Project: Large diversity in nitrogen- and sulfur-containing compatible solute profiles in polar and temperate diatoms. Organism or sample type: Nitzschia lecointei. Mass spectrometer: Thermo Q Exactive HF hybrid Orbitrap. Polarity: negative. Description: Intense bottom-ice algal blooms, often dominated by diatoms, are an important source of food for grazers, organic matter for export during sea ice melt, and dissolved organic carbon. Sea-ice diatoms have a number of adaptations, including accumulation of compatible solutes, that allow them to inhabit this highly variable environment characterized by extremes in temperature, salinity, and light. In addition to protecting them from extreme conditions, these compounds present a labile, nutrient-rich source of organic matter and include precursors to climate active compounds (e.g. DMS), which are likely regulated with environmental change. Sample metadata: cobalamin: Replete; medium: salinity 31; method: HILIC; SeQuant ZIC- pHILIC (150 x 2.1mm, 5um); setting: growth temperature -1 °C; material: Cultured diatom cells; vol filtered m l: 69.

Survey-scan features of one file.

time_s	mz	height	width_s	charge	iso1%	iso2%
1240	112.039	1.7e5	13	-	-	-
1241	61.009	1.9e5	18	-	-	-
1241	283.264	1.7e5	40	-	-	-
1241	107.037	1.6e5	7	-	-	-
1241	304.920	1.4e5	10	-	-	-
1242	123.055	7.1e5	16	-	-	-
1242	107.043	6.4e5	6	-	-	-
1242	108.019	6.3e5	5	-	-	-
1242	110.035	6.2e5	16	-	-	-
1242	86.024	6.2e5	31	-	-	-
1242	125.035	6.0e5	4	-	-	-
1242	82.040	5.6e5	14	-	-	-
1242	111.055	5.0e5	4	-	-	-
1242	69.008	4.9e5	7	-	-	-
1242	111.019	4.5e5	8	-	-	-
1242	99.019	4.3e5	15	-	-	-
1242	113.035	4.1e5	8	-	-	-
1242	90.009	3.9e5	5	-	-	-
1242	137.035	3.6e5	22	-	-	-
1242	94.003	3.5e5	5	-	-	-
1242	138.030	3.3e5	8	-	-	-
1242	67.029	3.0e5	10	-	-	-
1242	76.003	2.9e5	6	-	-	-
1242	84.019	2.7e5	5	-	-	-
1242	127.050	2.6e5	17	-	-	-
1242	108.056	2.4e5	10	-	-	-
1242	76.987	2.3e5	11	-	-	-
1242	134.071	2.3e5	5	-	-	-
1242	165.077	1.5e5	4	-	-	-
1242	154.061	1.3e5	8	-	-	-
1242	114.935	9.5e4	14	-	-	-
1242	104.024	9.3e4	8	-	-	-
1243	164.046	2.6e5	14	-	-	-
1243	227.424	2.0e5	13	-	-	-
1243	110.043	1.6e5	8	-	-	-
1244	102.055	1.1e5	5	-	-	-
1244	200.094	1.1e5	9	-	-	-
1245	148.961	3.6e5	134	-	-	-
1245	134.981	1.7e5	25	-	-	-
1245	88.003	1.3e5	16	-	-	-
1246	162.959	1.3e5	8	-	-	-
1246	222.915	9.4e4	6	-	-	-
1248	112.998	1.3e5	11	-	-	-
1248	198.956	1.2e5	10	-	-	-
1248	115.075	1.1e5	8	-	-	-
1250	132.983	5.0e5	153	-	-	-
1250	61.027	3.1e5	34	-	-	-
1250	157.011	1.2e5	11	-	-	-
1250	99.008	9.3e4	11	-	-	-
1252	90.009	5.0e5	4	-	-	-
1252	69.008	2.3e5	8	-	-	-
1252	206.952	2.0e5	13	-	-	-
1252	165.077	1.1e5	8	-	-	-
1253	133.984	2.0e5	66	-	-	-
1253	164.046	1.9e5	9	-	-	-
1253	100.039	1.7e5	24	-	-	-
1253	133.059	1.0e5	9	-	-	-
1253	114.055	9.5e4	5	-	-	-
1254	61.004	3.2e5	24	-	-	-
1254	138.030	1.5e5	6	-	-	-
1254	228.070	1.3e5	36	-	-	-
1254	89.023	1.2e5	10	-	-	-
1254	160.062	9.6e4	7	-	-	-
1255	61.017	4.8e5	8	-	-	-
1256	143.107	1.3e5	19	-	-	-
1257	76.003	1.7e5	7	-	-	-
1258	101.034	9.5e4	11	-	-	-
1259	117.018	1.4e5	15	-	-	-
1259	102.055	1.2e5	15	-	-	-
1260	246.930	1.9e5	141	-	-	-
1261	88.003	1.3e5	8	-	-	-
1262	87.019	2.0e5	57	-	-	-
1264	133.059	1.5e5	14	-	-	-
1264	174.974	1.0e5	8	-	-	-
1265	201.078	2.3e5	12	-	-	-
1265	184.062	1.8e5	34	-	-	-
1265	200.094	1.3e5	9	-	-	-
1265	222.915	1.3e5	25	-	-	-
1265	114.055	9.7e4	7	-	-	-
1267	61.115	5.6e5	7	-	-	-
1267	60.869	5.4e5	9	-	-	-
1268	120.019	2.6e5	7	-	-	-
1268	89.013	2.4e5	8	-	-	-
1268	227.421	2.1e5	44	-	-	-
1268	185.083	1.9e5	16	-	-	-
1268	104.024	1.8e5	23	-	-	-
1268	107.037	1.4e5	12	-	-	-
1268	146.054	1.4e5	9	-	-	-
1268	230.104	1.2e5	8	-	-	-
1269	61.027	2.8e5	21	-	-	-
1269	141.000	1.4e5	14	-	-	-
1271	180.957	4.4e5	104	-	-	-
1271	61.004	3.1e5	25	-	-	-
1271	110.024	2.1e5	25	-	-	-
1271	249.970	7.7e4	6	-	-	-
1271	60.957	2.6e5	34	-	-	-
1271	157.123	2.2e5	18	-	-	-
1271	151.050	1.8e5	27	-	-	-
1271	115.003	1.1e5	19	-	-	-
1272	96.968	1.8e5	44	-	-	-
1272	176.932	1.2e5	24	-	-	-
1272	135.944	1.0e5	9	-	-	-
1273	61.115	4.7e5	7	-	-	-
1273	140.965	3.9e5	139	-	-	-
1273	238.949	2.6e5	41	-	-	-
1273	88.003	1.1e5	8	-	-	-
1273	143.107	1.0e5	20	-	-	-
1273	91.021	1.0e5	8	-	-	-
1275	122.967	1.3e5	17	-	-	-
1275	166.054	1.2e5	7	-	-	-
1276	214.080	2.3e5	22	-	-	-
1277	61.115	4.2e5	8	-	-	-
1277	165.019	1.4e5	39	-	-	-
1277	191.975	9.4e4	8	-	-	-
1278	172.976	3.2e5	126	-	-	-
1278	60.956	3.0e5	19	-	-	-
1278	84.027	1.4e5	9	-	-	-
1278	214.933	1.2e5	8	-	-	-
1279	60.979	2.4e5	15	-	-	-
1279	94.992	2.1e5	34	-	-	-
1280	188.057	2.2e5	24	-	-	-
1280	98.035	2.1e5	13	-	-	-
1280	174.078	2.0e5	14	-	-	-
1280	137.046	1.9e5	10	-	-	-
1280	84.008	1.6e5	13	-	-	-
1280	161.082	1.5e5	16	-	-	-
1280	153.030	1.3e5	8	-	-	-
1280	185.083	1.2e5	9	-	-	-
1281	61.017	4.5e5	12	-	-	-
1281	177.041	9.5e4	9	-	-	-
1282	60.869	4.6e5	10	-	-	-
1282	113.035	3.3e5	12	-	-	-
1282	164.082	1.7e5	7	-	-	-
1282	72.992	1.7e5	41	-	-	-
1282	154.061	1.5e5	12	-	-	-
1282	122.967	1.3e5	7	-	-	-
1282	176.046	1.2e5	23	-	-	-
1282	135.019	1.1e5	22	-	-	-
1283	114.055	1.2e5	22	-	-	-
1283	265.910	9.5e4	8	-	-	-
1284	133.051	7.0e5	14	-	-	-
1284	160.051	6.4e5	7	-	-	-
1284	93.008	6.0e5	8	-	-	-
1284	119.024	5.3e5	8	-	-	-
1284	187.062	5.0e5	6	-	-	-
1284	161.046	4.9e5	8	-	-	-
1284	189.078	4.8e5	30	-	-	-
1284	202.073	4.5e5	6	-	-	-
1284	133.040	4.4e5	5	-	-	-
1284	177.077	4.1e5	12	-	-	-
1284	144.056	4.0e5	7	-	-	-
1284	216.089	3.4e5	5	-	-	-
1284	190.073	3.3e5	17	-	-	-
1284	61.036	2.9e5	30	-	-	-
1284	172.062	2.9e5	29	-	-	-
1284	146.071	2.8e5	11	-	-	-
1284	173.082	2.8e5	30	-	-	-
1284	228.089	2.7e5	5	-	-	-
1284	135.030	2.6e5	7	-	-	-
1284	205.073	2.6e5	4	-	-	-
1284	134.071	2.5e5	8	-	-	-
1284	120.019	2.3e5	12	-	-	-
1284	147.030	2.3e5	7	-	-	-
1284	200.057	2.1e5	10	-	-	-
1284	213.074	2.1e5	8	-	-	-
1284	198.078	2.0e5	16	-	-	-
1284	203.057	2.0e5	8	-	-	-
1284	184.062	2.0e5	6	-	-	-
1284	151.062	1.8e5	15	-	-	-
1284	158.046	1.8e5	24	-	-	-
1284	160.062	1.7e5	24	-	-	-
1284	133.059	1.2e5	9	-	-	-
1284	108.039	1.1e5	8	-	-	-
1284	199.062	9.4e4	6	-	-	-
1285	60.947	4.1e5	8	-	-	-
1285	89.023	1.2e5	9	-	-	-
1285	256.947	1.1e5	7	-	-	-
1285	230.967	1.0e5	18	-	-	-
1287	61.027	2.9e5	19	-	-	-
1287	180.077	1.1e5	10	-	-	-
1287	61.017	3.9e5	8	-	-	-
1287	76.990	2.9e5	34	-	-	-
1287	100.984	2.5e5	114	-	-	-
1287	227.419	1.7e5	19	-	-	-
1287	283.264	1.1e5	15	-	-	-
1288	61.005	2.5e5	13	-	-	-
1288	148.952	7.9e4	8	-	-	-
1289	61.036	2.5e5	7	-	-	-
1289	171.011	1.2e5	24	-	-	-
1290	61.115	4.5e5	8	-	-	-
1290	228.070	1.4e5	6	-	-	-
